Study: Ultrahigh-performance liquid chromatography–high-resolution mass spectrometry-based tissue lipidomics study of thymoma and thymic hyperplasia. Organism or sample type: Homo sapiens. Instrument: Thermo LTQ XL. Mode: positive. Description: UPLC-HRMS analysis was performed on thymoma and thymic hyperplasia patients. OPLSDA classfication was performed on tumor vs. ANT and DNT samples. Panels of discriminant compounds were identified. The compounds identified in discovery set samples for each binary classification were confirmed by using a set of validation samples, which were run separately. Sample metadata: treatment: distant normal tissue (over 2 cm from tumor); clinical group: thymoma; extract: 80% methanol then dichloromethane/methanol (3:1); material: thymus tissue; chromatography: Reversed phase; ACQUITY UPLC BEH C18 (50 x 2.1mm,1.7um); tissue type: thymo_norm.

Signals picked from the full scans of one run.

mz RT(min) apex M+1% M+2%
371.315 13.91 2.9e3 - -
198.188 13.91 2.7e3 - -
594.581 13.93 2.8e4 44 -
384.336 13.93 2.1e4 - -
429.391 13.93 1.0e4 - -
415.389 13.93 9.0e3 30 -
338.321 13.93 5.2e3 - -
161.071 13.93 4.2e3 - -
384.397 13.93 3.7e3 - -
298.347 13.93 2.8e3 - -
429.343 13.93 2.8e3 - -
136.062 13.93 2.7e3 - -
457.436 13.94 3.5e4 - -
790.630 13.94 1.6e4 42 15
578.586 13.94 1.4e4 - -
198.106 13.94 1.2e4 - -
199.980 13.94 8.2e3 - -
429.372 13.94 7.1e3 - -
429.385 13.94 6.6e3 - -
284.331 13.94 4.1e3 - -
296.186 13.94 3.4e3 - -
846.222 13.94 3.3e3 - -
232.050 13.94 3.1e3 - -
762.600 13.94 3.0e3 - -
314.269 13.94 3.0e3 - -
357.356 13.94 2.8e3 - -
197.128 13.94 2.7e3 - -
816.646 13.96 1.4e4 - -
429.416 13.96 1.1e4 21 -
691.670 13.96 6.4e3 43 -
809.649 13.96 5.5e3 - -
408.336 13.96 4.7e3 - -
787.626 13.96 4.4e3 - -
273.494 13.96 4.3e3 - -
429.240 13.96 2.8e3 - -
139.058 13.98 3.7e3 - -
385.339 13.99 6.1e3 - -
579.592 13.99 5.4e3 - -
172.153 13.99 4.2e3 - -
818.652 13.99 4.1e3 - -
966.384 13.99 3.9e3 - -
871.617 13.99 3.2e3 - -
721.680 13.99 2.9e3 - -
769.692 13.99 2.9e3 - -
782.607 13.99 2.8e3 - -
767.686 14.01 2.2e4 - -
199.982 14.01 7.1e3 - -
602.585 14.01 4.5e3 - -
186.149 14.01 3.3e3 - -
174.055 14.01 3.2e3 - -
573.444 14.01 2.8e3 - -
790.642 14.03 5.8e3 39 -
428.390 14.03 3.9e3 - -
389.396 14.03 3.1e3 - -
384.320 14.04 7.2e3 - -
817.649 14.04 6.4e3 - -
338.317 14.04 4.9e3 - -
124.039 14.04 4.5e3 - -
857.630 14.04 4.3e3 87 -
104.115 14.04 3.2e3 - -
752.556 14.04 3.1e3 - -
431.383 14.04 2.7e3 - -
429.396 14.06 1.4e4 - -
385.360 14.06 9.4e3 - -
665.654 14.06 9.2e3 53 -
121.124 14.06 7.2e3 - -
384.377 14.06 6.2e3 - -
406.339 14.06 4.9e3 - -
265.144 14.06 3.6e3 - -
312.363 14.06 3.6e3 - -
642.579 14.06 3.1e3 - -
357.319 14.06 3.1e3 - -
338.332 14.08 8.5e3 - -
385.342 14.08 7.7e3 - -
768.689 14.09 1.2e4 - -
423.306 14.09 1.0e4 - -
199.983 14.09 5.9e3 - -
654.565 14.09 5.5e3 - -
331.340 14.09 4.6e3 - -
799.914 14.11 4.2e3 - -
839.699 14.11 3.5e3 - -
158.118 14.11 3.5e3 - -
142.026 14.11 2.8e3 - -
322.238 14.11 2.8e3 - -
473.394 14.12 6.8e3 - -
355.368 14.12 3.5e3 - -
384.336 14.14 2.7e4 - -
431.411 14.14 2.7e4 - -
198.108 14.14 1.1e4 - -
429.422 14.14 7.8e3 - -
442.402 14.14 4.2e3 - -
115.086 14.14 3.5e3 - -
270.207 14.14 2.9e3 - -
384.366 14.16 1.3e4 - -
384.324 14.16 8.7e3 - -
728.557 14.16 5.3e3 52 -
488.394 14.16 5.1e3 - -
645.430 14.16 3.8e3 - -
516.425 14.16 3.5e3 - -
656.581 14.16 3.3e3 - -
883.645 14.16 3.2e3 - -
924.742 14.17 1.4e4 55 24
922.291 14.17 3.5e3 67 -
658.523 14.17 3.1e3 - -
384.403 14.17 3.1e3 - -
896.711 14.19 2.6e4 62 18
413.265 14.19 7.1e3 - -
158.081 14.19 3.0e3 - -
368.425 14.21 7.7e3 - -
721.653 14.21 3.6e3 - -
130.122 14.21 2.8e3 - -
891.884 14.22 1.5e4 71 19
810.681 14.22 7.5e3 49 -
757.599 14.22 4.6e3 - -
816.661 14.22 4.0e3 - -
698.254 14.22 4.0e3 - -
1000.787 14.22 3.5e3 - -
334.112 14.22 3.3e3 - -
435.327 14.22 3.3e3 - -
781.673 14.22 3.1e3 - -
384.378 14.24 6.6e3 - -
845.877 14.24 5.7e3 54 -
136.061 14.24 3.7e3 - -
129.102 14.24 3.4e3 - -
774.599 14.26 8.9e3 48 -
709.615 14.26 4.5e3 - -
384.389 14.26 4.4e3 - -
624.628 14.26 3.5e3 - -
328.285 14.26 3.4e3 - -
750.625 14.26 2.9e3 - -
828.703 14.26 2.8e3 - -
680.581 14.27 2.4e4 34 -
675.675 14.27 1.6e4 - -
198.102 14.27 1.1e4 - -
171.992 14.27 5.3e3 - -
800.614 14.27 4.9e3 - -
384.303 14.27 3.1e3 - -
685.536 14.29 3.8e3 - -
326.378 14.29 3.0e3 - -
389.396 14.29 3.0e3 - -
706.596 14.31 1.5e4 45 -
784.665 14.31 1.4e4 32 -
198.104 14.31 1.1e4 - -
384.372 14.31 9.9e3 - -
708.612 14.31 8.7e3 - -
383.399 14.31 4.8e3 - -
806.648 14.31 3.2e3 - -
756.602 14.31 3.0e3 - -
600.519 14.31 2.9e3 - -
775.614 14.31 2.8e3 - -
295.004 14.31 2.7e3 - -
199.974 14.32 7.8e3 - -
744.591 14.32 3.4e3 68 -
734.628 14.34 7.8e3 61 -
355.368 14.34 3.6e3 - -
553.601 14.34 2.9e3 - -
592.601 14.34 2.9e3 - -
194.118 14.36 5.0e3 - -
684.202 14.36 3.4e3 - -
815.700 14.37 1.6e4 57 17
676.678 14.37 8.2e3 - -
746.568 14.37 3.1e3 - -
339.336 14.37 3.1e3 - -
268.076 14.39 6.4e3 - -
273.494 14.39 5.2e3 - -
706.606 14.39 5.1e3 - -
783.613 14.39 3.0e3 - -
573.445 14.39 2.7e3 - -
444.423 14.41 4.0e3 - -
133.105 14.41 3.7e3 - -
618.511 14.41 3.6e3 - -
393.290 14.41 3.2e3 - -
384.337 14.42 2.6e4 26 -
789.685 14.42 1.9e4 38 -
227.164 14.42 9.0e3 - -
836.234 14.42 8.9e3 - -
199.978 14.42 8.0e3 - -
384.394 14.42 3.4e3 - -
241.608 14.42 2.8e3 - -
344.228 14.42 2.8e3 - -
429.391 14.44 1.2e4 - -
429.418 14.44 1.1e4 - -
384.324 14.44 8.9e3 - -
827.698 14.44 6.7e3 - -
102.124 14.44 4.6e3 - -
146.117 14.44 3.3e3 - -
232.050 14.44 3.1e3 - -
296.186 14.44 2.9e3 - -
722.647 14.46 5.1e3 - -
593.597 14.46 3.8e3 - -
409.017 14.46 3.2e3 - -
338.348 14.46 3.0e3 - -
157.134 14.46 3.0e3 - -
190.106 14.46 2.9e3 - -
616.079 14.46 2.9e3 - -
338.329 14.47 1.2e4 - -
726.622 14.47 5.6e3 - -
102.130 14.47 5.5e3 - -
384.383 14.47 5.2e3 - -
685.435 14.47 4.9e3 - -
